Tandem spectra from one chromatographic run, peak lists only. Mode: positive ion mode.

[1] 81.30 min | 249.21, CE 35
100.9301 69
115.0505 76
116.9227 75
173.0535 999
191.0267 68
192.9664 49
231.1518 72

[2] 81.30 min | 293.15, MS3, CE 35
122.9977 69
145.1334 105
153.1505 221
167.3680 70
205.0251 85
209.1015 160
215.2234 90
221.0927 68
233.3369 73
235.2366 346
251.3079 243
257.1744 80
275.0785 999
275.7018 64

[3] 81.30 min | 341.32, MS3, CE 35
121.1140 60
159.1282 81
215.3201 79
231.2866 103
247.4347 90
285.0852 49
323.2147 999

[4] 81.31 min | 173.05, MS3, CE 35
116.9954 999

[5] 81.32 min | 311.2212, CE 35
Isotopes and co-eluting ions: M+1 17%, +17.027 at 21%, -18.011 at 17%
253.2311 52
275.1560 147
293.2144 999

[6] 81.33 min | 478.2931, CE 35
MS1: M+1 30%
337.3411 556
402.6962 93
418.4863 78
443.1028 93
460.3104 999
469.0644 214

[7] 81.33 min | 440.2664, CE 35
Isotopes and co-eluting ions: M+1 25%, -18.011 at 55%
146.9380 90
175.0723 160
187.0614 122
353.2733 287
366.3613 97
373.4143 47
394.9706 67
405.2458 58
421.9832 999

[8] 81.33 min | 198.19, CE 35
68.9599 383
81.0279 460
82.9297 657
85.9627 185
93.0308 893
95.0022 854
106.9314 820
111.0387 428
121.0278 999
124.0606 332
125.0562 471
128.1544 315
162.9690 360
179.8843 861

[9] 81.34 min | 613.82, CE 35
331.2247 641
394.2980 125
414.1747 126
494.1841 168
526.2254 172
574.8583 999
595.8672 880
596.4893 770
597.4374 524

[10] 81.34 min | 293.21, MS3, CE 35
94.9274 69
135.1656 73
136.9038 75
140.9869 55
155.1394 70
174.9253 56
197.2236 102
217.1104 91
235.2789 299
237.0583 50
251.1452 477
257.2877 107
264.8491 96
275.2938 999

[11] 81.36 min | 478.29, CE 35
306.1019 77
346.1200 72
381.1125 73
397.4120 67
460.2458 999

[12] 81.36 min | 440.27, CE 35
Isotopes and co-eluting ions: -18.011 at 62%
127.8668 226
165.1180 119
353.3216 999
422.0520 365
422.7390 125
430.7801 461

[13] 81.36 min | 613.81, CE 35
287.2884 425
292.2399 176
343.1699 461
353.2238 330
387.2938 667
403.3561 254
492.3588 521
551.2591 497
553.2939 176
569.2574 943
577.2984 199
578.7014 930
595.4848 555
596.2664 999

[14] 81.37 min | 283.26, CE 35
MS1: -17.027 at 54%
101.0866 53
149.1433 65
154.9574 79
168.8714 76
225.0758 69
229.0459 106
236.9963 80
239.0851 48
241.2185 47
247.1556 402
265.1252 999
265.7307 62

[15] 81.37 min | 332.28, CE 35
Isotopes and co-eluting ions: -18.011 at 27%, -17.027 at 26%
110.9930 304
132.8551 257
141.0132 148
223.0252 138
228.1669 140
237.1184 999
258.1860 183
260.8215 277
279.1646 505
282.8844 110
301.0089 759
314.1112 679
315.1402 523

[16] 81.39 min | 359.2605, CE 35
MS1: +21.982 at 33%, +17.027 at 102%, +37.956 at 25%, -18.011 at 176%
105.8831 178
259.0632 79
265.2722 144
285.1569 81
341.3759 999

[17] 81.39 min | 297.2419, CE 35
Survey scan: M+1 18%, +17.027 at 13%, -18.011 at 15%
239.2748 97
279.2623 999

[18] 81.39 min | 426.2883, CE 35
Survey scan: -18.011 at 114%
243.2130 839
339.6659 556
355.2402 999
399.4832 840
404.1179 225

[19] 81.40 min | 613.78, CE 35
261.0049 142
322.2150 313
355.1298 120
402.6854 205
404.1946 125
413.8423 154
444.2026 168
479.8781 498
491.1619 337
499.0286 142
539.3411 193
595.6669 999
596.4183 479
597.2222 414

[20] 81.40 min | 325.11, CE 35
268.1795 999
269.2180 870
271.0760 43
288.9485 82
307.2044 140

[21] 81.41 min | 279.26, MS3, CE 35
96.9743 152
109.2099 113
113.0031 121
123.1064 242
154.7350 114
180.7800 263
187.1387 147
203.2231 972
214.7872 108
221.3087 388
233.2772 119
237.2443 217
243.4138 262
261.3868 999

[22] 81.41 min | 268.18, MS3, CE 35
212.1405 999
213.1146 60
252.1874 51

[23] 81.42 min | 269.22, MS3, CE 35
165.5453 94
212.1955 379
213.1525 999

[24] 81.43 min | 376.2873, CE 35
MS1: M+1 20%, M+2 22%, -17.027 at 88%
239.1408 76
242.8046 99
244.0767 72
298.9922 115
327.2276 51
328.8966 42
341.2486 999
345.1732 168
357.9595 638
358.8127 520
373.2866 110

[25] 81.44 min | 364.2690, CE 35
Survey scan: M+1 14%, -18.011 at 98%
116.9493 345
126.9091 933
146.9331 484
157.1915 640
203.1005 379
211.0026 772
275.0231 438
305.1554 397
307.7618 429
317.7313 418
328.9762 736
333.0595 348
346.0417 999
347.0140 369

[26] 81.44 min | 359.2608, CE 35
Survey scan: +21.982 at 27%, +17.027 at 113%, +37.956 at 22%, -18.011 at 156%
135.0334 149
172.9816 63
244.8949 67
251.1599 999
282.0528 82
290.9647 50
323.0271 74

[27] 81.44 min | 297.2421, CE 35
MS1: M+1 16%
196.9714 56
239.1103 71
251.2825 46
279.1988 999

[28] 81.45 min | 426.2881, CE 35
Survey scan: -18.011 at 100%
153.1184 178
158.9848 83
164.9195 325
219.2726 152
263.0932 145
268.1568 522
281.1637 282
295.1252 72
327.8687 135
366.1663 181
373.3386 83
385.3196 210
391.1182 341
408.4026 999

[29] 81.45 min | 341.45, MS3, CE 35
110.9220 124
147.0127 64
217.1159 62
233.3255 172
247.6228 96
251.5033 87
323.3720 999

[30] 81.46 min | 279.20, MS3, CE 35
148.9083 115
154.9328 119
161.1577 176
169.1424 131
173.4211 189
185.3534 188
195.1266 101
219.1376 196
221.1470 546
235.0374 176
237.2549 252
243.1996 210
261.1929 999
270.2203 256

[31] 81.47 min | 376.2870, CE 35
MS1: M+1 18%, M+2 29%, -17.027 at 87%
209.1305 56
267.0752 46
298.9518 62
326.6731 103
327.3061 217
332.2921 98
335.3649 58
339.2297 97
341.4042 923
346.8109 195
358.0305 175
359.0080 999
367.1313 81

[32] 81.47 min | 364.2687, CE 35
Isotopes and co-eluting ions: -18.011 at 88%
113.0645 159
168.9818 172
185.1312 84
189.1401 151
191.1053 127
203.0719 138
219.1010 101
305.3188 919
327.7045 253
328.9977 194
336.4048 224
346.3178 999
347.2745 963
355.3341 88

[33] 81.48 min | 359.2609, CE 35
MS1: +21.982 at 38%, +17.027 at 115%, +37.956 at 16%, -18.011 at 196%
251.2772 122
265.2703 70
315.0154 59
341.4216 999

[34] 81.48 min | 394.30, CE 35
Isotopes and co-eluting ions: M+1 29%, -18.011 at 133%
135.1363 559
142.1850 411
166.1809 143
243.0907 207
271.2545 150
282.2796 299
309.2627 254
327.2932 426
334.3329 368
341.2910 999
344.2087 906
353.0866 235
376.1042 716
377.1324 546

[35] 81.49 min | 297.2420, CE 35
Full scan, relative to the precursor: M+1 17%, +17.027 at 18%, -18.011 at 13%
197.1413 70
211.0727 47
239.0810 97
279.1598 999

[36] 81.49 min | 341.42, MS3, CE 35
100.9853 324
111.0192 484
120.8847 999
148.7562 266
195.3684 283
203.8804 105
217.2246 325
233.1272 131
247.3820 350
251.2397 798
323.2827 931

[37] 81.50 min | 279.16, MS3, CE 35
97.2440 354
111.2168 208
116.9346 203
145.1517 539
151.2796 268
155.0664 206
161.1042 196
181.0222 882
203.1214 441
221.1407 905
235.1025 241
237.3083 494
243.3291 302
261.2007 999

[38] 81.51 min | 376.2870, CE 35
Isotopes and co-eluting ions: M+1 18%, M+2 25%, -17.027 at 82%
137.1277 56
169.0226 74
190.9941 43
215.7911 47
266.0236 76
284.9428 181
326.9670 103
330.0463 95
335.3378 147
341.2092 999
345.1323 167
347.7008 77
359.0222 595

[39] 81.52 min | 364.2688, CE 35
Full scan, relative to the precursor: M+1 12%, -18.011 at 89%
112.8620 433
141.0609 315
150.8597 422
152.9227 241
168.9720 376
203.2494 352
211.1218 489
237.2889 357
305.2324 879
311.3809 350
329.0827 260
342.0107 247
346.2234 999
347.2847 880

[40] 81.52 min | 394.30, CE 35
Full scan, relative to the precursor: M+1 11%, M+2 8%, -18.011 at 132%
113.1101 106
218.9795 127
319.9014 88
326.9813 879
335.2885 605
341.3417 999
347.8993 155
362.9258 117
377.2519 268

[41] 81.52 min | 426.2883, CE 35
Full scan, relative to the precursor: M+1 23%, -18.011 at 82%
157.9757 175
197.0755 383
254.0218 268
263.0922 260
305.0320 226
331.3393 185
332.3964 290
336.1989 259
339.2856 307
363.1884 170
380.1114 229
408.2872 999
409.2628 283
411.3829 212

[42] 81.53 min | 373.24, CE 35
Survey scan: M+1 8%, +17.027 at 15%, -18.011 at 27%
102.0997 46
193.0258 119
197.0138 53
211.0726 131
229.1906 46
239.2704 268
243.1262 66
279.3024 421
281.2195 134
312.2313 116
337.3272 158
355.3510 999
364.0160 82

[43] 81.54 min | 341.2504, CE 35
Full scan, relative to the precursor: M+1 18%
323.2750 999

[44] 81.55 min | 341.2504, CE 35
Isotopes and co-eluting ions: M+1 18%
307.0865 46
325.2531 999

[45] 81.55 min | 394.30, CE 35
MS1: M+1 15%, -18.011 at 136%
133.0950 295
185.9589 174
231.0525 418
278.7895 312
301.0761 237
305.2266 173
331.0281 470
341.3014 999
385.4512 760

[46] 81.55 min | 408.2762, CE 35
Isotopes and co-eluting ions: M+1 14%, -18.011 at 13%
191.1313 229
199.9909 232
250.8835 170
257.0830 253
263.2778 148
281.0457 132
305.9001 144
341.0779 541
359.3090 382
367.0660 196
372.6693 139
373.4561 242
390.3277 999
391.2086 648

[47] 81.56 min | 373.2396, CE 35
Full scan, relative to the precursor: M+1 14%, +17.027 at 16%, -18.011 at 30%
151.1176 47
200.8969 80
211.0663 60
233.1799 50
257.8209 105
264.9120 97
273.3384 54
279.2777 681
281.3506 163
311.1165 176
323.2115 47
327.2631 69
330.9496 62
355.1323 999

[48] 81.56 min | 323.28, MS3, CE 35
135.1052 229
148.5426 295
149.2001 540
169.0593 563
199.2133 240
205.2999 278
223.1293 210
245.4605 355
247.3025 323
267.0776 369
277.3055 364
281.3128 260
295.3148 364
305.4489 999

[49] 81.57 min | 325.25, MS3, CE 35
92.9544 264
129.1717 134
138.9157 204
171.0787 243
181.0623 140
182.8458 109
228.9386 94
247.2666 417
251.2779 161
255.6106 148
279.0937 314
280.2043 115
307.2228 999
309.5669 116

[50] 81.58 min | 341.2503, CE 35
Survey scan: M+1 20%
323.3630 999

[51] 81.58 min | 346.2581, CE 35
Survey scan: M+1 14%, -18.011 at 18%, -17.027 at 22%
221.1563 122
231.1655 107
235.1326 485
251.2404 150
253.2588 357
267.1978 145
275.1825 184
279.2021 115
297.0796 131
310.3098 220
311.1113 169
315.0797 305
328.1066 999
328.9050 440

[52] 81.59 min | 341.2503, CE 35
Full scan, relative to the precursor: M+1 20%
325.2018 999

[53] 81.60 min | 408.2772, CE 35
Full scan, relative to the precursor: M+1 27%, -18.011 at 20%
139.0198 98
142.8640 54
157.1337 166
162.9992 68
198.9087 126
243.2793 274
284.9156 234
319.1454 110
323.3589 380
345.3226 47
359.3603 732
373.3425 149
390.3700 999
391.1851 502

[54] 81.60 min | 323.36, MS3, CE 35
95.1400 197
107.1702 231
151.0452 181
156.9900 179
173.0936 139
180.9625 150
187.1172 197
209.4398 147
245.2899 255
247.3040 559
267.2860 349
281.6457 181
295.3854 449
305.2613 999

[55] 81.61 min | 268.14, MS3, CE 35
212.1613 999

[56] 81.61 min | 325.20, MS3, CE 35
121.1396 79
130.9392 63
143.1308 111
155.3038 64
166.9755 70
168.9571 120
171.2385 145
182.8228 80
199.0474 51
203.1843 151
247.2963 267
249.3074 118
297.6166 61
307.3238 999

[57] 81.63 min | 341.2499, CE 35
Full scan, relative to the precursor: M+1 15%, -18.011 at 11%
247.1936 45
305.3557 51
323.2863 999

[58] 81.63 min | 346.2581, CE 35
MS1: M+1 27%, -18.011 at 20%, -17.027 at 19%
122.9708 186
130.9006 280
151.0464 289
165.0972 220
193.0800 198
207.0699 244
215.1298 317
217.7784 313
225.2204 278
235.2743 689
275.1702 210
293.2797 420
328.2093 999
328.9293 261

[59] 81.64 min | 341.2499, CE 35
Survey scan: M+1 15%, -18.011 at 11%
307.2990 71
325.2269 999

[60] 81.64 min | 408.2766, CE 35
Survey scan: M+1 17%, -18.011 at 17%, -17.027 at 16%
157.1273 416
185.2082 155
187.1534 184
197.1384 170
257.1815 280
287.0377 177
297.1996 288
336.0778 181
341.2228 999
343.6903 205
359.3589 678
362.3383 517
372.0312 240
391.3604 370

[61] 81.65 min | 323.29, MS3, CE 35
169.0681 136
171.0520 179
183.0562 318
189.1695 103
197.0840 175
205.1788 158
211.0607 132
221.1854 107
245.1168 385
247.1876 441
267.3302 198
295.2130 129
305.3105 999
307.3231 88

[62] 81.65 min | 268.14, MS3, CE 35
212.1369 999
252.1265 41

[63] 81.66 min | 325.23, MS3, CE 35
120.9067 41
157.1156 53
167.1766 42
185.2086 116
243.4149 53
247.3429 181
283.2599 49
307.3243 999

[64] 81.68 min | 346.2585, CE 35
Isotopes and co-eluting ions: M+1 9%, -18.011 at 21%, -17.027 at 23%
141.1222 91
151.0643 156
167.0941 112
193.0812 185
195.1957 227
217.2691 162
239.2455 105
253.0042 191
275.1913 399
279.1853 96
293.2599 205
297.1372 299
328.0523 999
328.7207 380

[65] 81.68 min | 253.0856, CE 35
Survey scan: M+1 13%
123.1511 84
142.9758 71
150.9418 636
152.0171 78
155.1638 53
175.0791 125
179.0285 162
193.1454 142
207.0421 140
211.0172 102
217.2321 270
225.2136 115
235.2237 999
239.1098 60

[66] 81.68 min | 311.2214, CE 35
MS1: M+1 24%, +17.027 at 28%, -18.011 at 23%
181.1594 62
275.0760 126
293.2311 999

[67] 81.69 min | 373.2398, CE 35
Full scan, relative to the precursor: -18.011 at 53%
155.1087 130
201.2125 81
253.1420 70
257.9913 109
262.8212 179
265.2643 912
279.3237 424
281.3509 222
313.7143 197
331.2767 181
341.3685 88
354.2754 310
355.2449 999
356.0863 126

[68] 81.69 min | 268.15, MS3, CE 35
212.0848 999
252.2009 50

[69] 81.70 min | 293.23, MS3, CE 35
110.8682 73
133.3281 61
139.0859 88
141.1309 257
149.1176 125
152.8304 105
166.9182 65
169.1006 140
205.3271 116
221.2711 111
233.4199 82
235.2333 109
251.0882 226
275.1397 999

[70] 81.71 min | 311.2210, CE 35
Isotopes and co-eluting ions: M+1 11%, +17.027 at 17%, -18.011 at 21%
165.1721 65
210.9879 43
253.2736 71
269.2125 42
275.1878 193
293.1671 999

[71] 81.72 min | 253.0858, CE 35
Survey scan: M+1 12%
112.9758 75
125.0669 75
136.9300 134
138.9623 49
140.9838 79
151.1244 575
153.0854 49
154.9866 60
170.1239 44
180.8313 102
193.0796 144
219.1139 43
235.1126 999
238.0901 164

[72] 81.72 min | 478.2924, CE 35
263.1971 71
337.2592 475
406.9310 41
460.3193 999

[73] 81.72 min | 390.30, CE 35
341.3677 999
354.9091 90
359.0381 97

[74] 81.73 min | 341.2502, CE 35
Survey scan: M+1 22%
293.3184 110
300.2759 99
311.2285 136
324.3275 999

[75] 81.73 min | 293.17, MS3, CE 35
123.0187 89
138.9830 70
181.1250 149
188.9622 185
197.1216 108
203.2050 99
207.1876 140
209.1956 102
210.9608 144
235.1766 523
237.2310 121
251.0002 138
265.3964 75
275.2399 999

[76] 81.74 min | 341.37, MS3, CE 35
161.0790 48
247.0759 68
323.3641 999

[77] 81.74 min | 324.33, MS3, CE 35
111.1546 185
148.8805 364
151.1146 387
171.2223 238
184.4873 744
193.9845 247
207.9627 160
239.9703 520
247.4342 277
248.2560 459
249.9113 640
264.2651 277
282.1682 331
306.1180 999

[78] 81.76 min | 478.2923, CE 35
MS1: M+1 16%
271.2531 43
337.3367 780
342.0097 55
417.0098 56
460.2194 999
460.9318 67
469.1021 85

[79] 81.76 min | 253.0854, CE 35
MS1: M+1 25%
80.8865 81
129.0364 90
134.9171 93
143.0234 63
150.9954 528
153.1403 56
169.0704 86
175.1250 50
182.9542 55
184.9496 47
224.9694 122
235.1571 999
238.2043 126
253.0835 214

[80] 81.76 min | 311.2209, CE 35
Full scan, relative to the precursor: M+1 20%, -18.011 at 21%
253.2416 98
275.2315 92
293.2277 999

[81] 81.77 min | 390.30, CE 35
341.2796 999
355.0489 55
359.1439 98

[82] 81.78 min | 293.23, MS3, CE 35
84.9200 79
95.1384 75
99.1453 74
147.2281 154
151.3528 126
179.3973 92
182.9701 136
191.0121 73
196.9662 248
209.3803 75
210.7859 114
221.0053 131
235.2889 285
275.2744 999

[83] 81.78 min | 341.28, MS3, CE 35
120.8949 47
148.9198 64
247.7281 42
323.3734 999

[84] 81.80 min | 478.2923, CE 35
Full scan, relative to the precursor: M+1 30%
213.1190 50
253.1934 46
337.2899 874
341.3255 93
388.1813 51
416.8675 56
460.2923 999

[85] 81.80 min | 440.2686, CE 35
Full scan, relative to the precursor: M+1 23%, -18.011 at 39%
189.0740 70
201.1623 72
247.1186 103
264.0879 75
275.1231 75
281.0730 63
293.8220 82
324.0210 242
339.2542 336
382.2776 192
387.2049 111
409.4806 204
422.0290 999
423.0590 340

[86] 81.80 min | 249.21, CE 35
172.9377 999
230.9975 211

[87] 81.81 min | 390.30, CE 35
341.3128 999
359.1259 137

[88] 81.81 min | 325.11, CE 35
268.1530 999
269.2337 512
289.0129 79
307.3205 245

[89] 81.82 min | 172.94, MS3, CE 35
114.8948 588
116.6482 999
158.0590 162

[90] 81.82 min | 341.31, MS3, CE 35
146.8389 51
247.3806 88
299.1064 109
323.2302 999

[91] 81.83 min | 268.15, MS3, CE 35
184.2883 45
212.1387 999

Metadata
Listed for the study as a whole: food metagenome, blank sample
Instrument: LTQ-FT (Thermo Fisher Scientific)
This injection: organism: food metagenome; food: Liquid milk
Study: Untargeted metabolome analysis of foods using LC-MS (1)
